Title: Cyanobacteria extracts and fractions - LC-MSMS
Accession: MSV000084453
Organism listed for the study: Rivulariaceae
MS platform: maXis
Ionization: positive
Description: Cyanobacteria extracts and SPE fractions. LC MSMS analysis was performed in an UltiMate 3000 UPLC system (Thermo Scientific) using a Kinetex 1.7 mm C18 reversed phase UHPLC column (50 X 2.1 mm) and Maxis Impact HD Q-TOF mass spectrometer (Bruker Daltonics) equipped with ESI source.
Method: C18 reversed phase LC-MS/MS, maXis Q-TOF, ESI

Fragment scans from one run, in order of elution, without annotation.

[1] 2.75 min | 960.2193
strong (>30%): 339.183 341.199 644.012
medium (5-30%): 340.184 357.198 645.015
weak (<5%): 226.933 337.164 342.203 501.855 520.459 598.810

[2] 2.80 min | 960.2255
strong (>30%): 339.184 341.197 644.011
medium (5-30%): 158.941 339.275 340.188 342.203 343.214 357.202 645.021
weak (<5%): 646.006 674.760 758.749

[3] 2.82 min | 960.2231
strong (>30%): 339.185 644.014
medium (5-30%): 340.188 341.200 343.219 645.025
weak (<5%): 158.942 342.203 357.191

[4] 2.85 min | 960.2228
strong (>30%): 339.185 341.199 644.013
medium (5-30%): 340.191 357.192 645.012
weak (<5%): 158.945 343.206 347.170 622.020

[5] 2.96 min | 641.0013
strong (>30%): 602.017 639.239
medium (5-30%): 316.889 325.199 453.775 622.028

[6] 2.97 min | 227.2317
strong (>30%): 130.134 227.231
medium (5-30%): 101.079 131.063 157.148 171.164
weak (<5%): 84.927 105.045 131.138 148.991 184.186

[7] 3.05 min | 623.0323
strong (>30%): 477.986 540.004 623.032
medium (5-30%): 331.944 351.952 393.964 413.970 415.966 455.984 475.989 541.008 558.014
weak (<5%): 289.930 290.916 353.946 373.956 457.977

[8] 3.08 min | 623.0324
strong (>30%): 540.004 623.032
medium (5-30%): 289.931 331.944 351.951 393.964 413.972 415.967 455.983 475.990 477.986 541.007 558.014
weak (<5%): 290.917 291.928 395.959 457.978

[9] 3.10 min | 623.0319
strong (>30%): 477.985 540.004 623.032
medium (5-30%): 289.931 331.944 351.950 393.963 413.970 415.965 455.982 457.979 475.990 541.007 558.016
weak (<5%): 269.924 287.935 373.955 478.984

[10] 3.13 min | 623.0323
strong (>30%): 477.985 540.004 623.032
medium (5-30%): 331.944 351.951 393.964 413.970 415.966 455.983 457.978 475.990 541.006 558.015
weak (<5%): 269.924 289.931 290.915 353.947 373.956 478.985

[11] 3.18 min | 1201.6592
strong (>30%): 420.185 1183.649 1184.655 1185.652
medium (5-30%): 150.068 168.080 169.070 243.101 251.129 352.176 373.194 408.240 421.196 436.237 437.232 644.007 665.374 748.406 764.448 998.543 1186.669 1201.660

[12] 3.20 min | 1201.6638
strong (>30%): 420.188 1183.652 1184.652 1185.652
medium (5-30%): 140.085 150.069 158.942 168.082 243.096 334.165 408.243 421.189 451.251 644.007 998.538 1186.668 1201.673
weak (<5%): 169.083 295.149 748.397 764.460 941.550

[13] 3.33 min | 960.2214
strong (>30%): 339.184 341.197 644.009
medium (5-30%): 158.940 340.185 342.202 357.194 622.037 645.018
weak (<5%): 339.150

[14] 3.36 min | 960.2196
strong (>30%): 339.184 341.197 644.013
medium (5-30%): 340.186 355.060 357.190 622.029 645.010 805.978
weak (<5%): 80.917 467.964 852.853

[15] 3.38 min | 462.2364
strong (>30%): 232.094 462.235
medium (5-30%): 233.097 234.091
weak (<5%): 235.093

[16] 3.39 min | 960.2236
strong (>30%): 339.186 341.198 644.009
medium (5-30%): 149.021 340.189 342.202 357.190 622.034 645.010

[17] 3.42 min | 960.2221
strong (>30%): 339.180 341.200 644.011
medium (5-30%): 158.948 340.189 343.216 357.192 392.852 645.018
weak (<5%): 757.104 917.705

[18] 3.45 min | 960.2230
strong (>30%): 339.184 644.011
medium (5-30%): 158.938 340.187 341.201 343.215 357.193 358.201 645.013 791.798

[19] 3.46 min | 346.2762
strong (>30%): 126.078 346.275
medium (5-30%): 81.039 91.026 93.041 95.058 107.059 127.081
weak (<5%): 79.023 123.089 147.096

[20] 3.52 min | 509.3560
strong (>30%): 509.354
medium (5-30%): 95.022 116.046 137.035 151.052 158.059 168.075 187.058 217.149 223.098 257.173 294.899 434.271 450.273

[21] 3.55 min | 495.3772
strong (>30%): 477.363 495.375
medium (5-30%): 88.048 93.042 116.044 121.077 131.062 158.061 173.113 175.125 243.198 244.199 257.210 400.284 418.288 419.292 478.364
weak (<5%): 133.079 354.271 420.293 479.368 493.358

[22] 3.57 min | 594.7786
strong (>30%): 142.063 215.101 227.986 229.983 308.150 326.161 498.098 500.098
medium (5-30%): 114.066 120.055 167.059 185.075 230.984 243.097 298.165 309.150 373.065 375.063 439.246 499.102 501.099 556.331

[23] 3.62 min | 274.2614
strong (>30%): 274.262
medium (5-30%): 88.046 99.958 102.063 106.058 256.248
weak (<5%): 70.032 102.942 116.972 136.979 152.924 158.904 188.901 206.966 214.902 228.959 230.231 230.941

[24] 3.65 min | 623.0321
strong (>30%): 477.986 540.004 623.032
medium (5-30%): 289.930 331.944 351.950 393.963 413.971 415.966 455.984 457.978 475.990 478.985 541.006 558.016
weak (<5%): 269.923 290.914 353.947 559.018

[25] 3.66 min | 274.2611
strong (>30%): 274.261
medium (5-30%): 88.047 102.063 106.059 256.249
weak (<5%): 84.931 99.957 117.971 122.079 134.953 136.948 148.991 158.903 170.936 188.949 194.930 206.960 212.220 228.941 230.226

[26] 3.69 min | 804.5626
strong (>30%): 142.063 340.248 552.410
medium (5-30%): 114.065 143.066 196.114 227.160 255.156 295.190 326.234 341.251 366.228 439.324 553.410 554.417 622.025
weak (<5%): 228.162 253.139 256.161 440.331

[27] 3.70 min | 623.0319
strong (>30%): 477.986 540.004 623.031
medium (5-30%): 331.944 351.950 393.964 413.971 415.966 455.983 457.979 475.989 541.006 558.015
weak (<5%): 289.932 329.950 353.947

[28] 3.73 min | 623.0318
strong (>30%): 477.985 540.005 623.032
medium (5-30%): 289.931 331.944 351.952 393.964 413.970 415.965 455.983 457.976 475.989 541.007 558.016
weak (<5%): 329.949 395.960 559.019

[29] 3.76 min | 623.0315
strong (>30%): 477.985 540.004 623.031
medium (5-30%): 289.932 331.945 351.951 393.963 413.971 415.966 455.983 457.978 475.988 541.006 558.015
weak (<5%): 353.948 373.957 395.960 559.019

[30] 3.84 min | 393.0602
strong (>30%): 109.038 313.132 393.060
medium (5-30%): 95.022 110.042 113.033 115.028 117.044 121.038 123.056 128.038 129.045 137.070 141.067 143.063 147.059 148.065 153.047 165.072 297.979 355.948
weak (<5%): 183.092
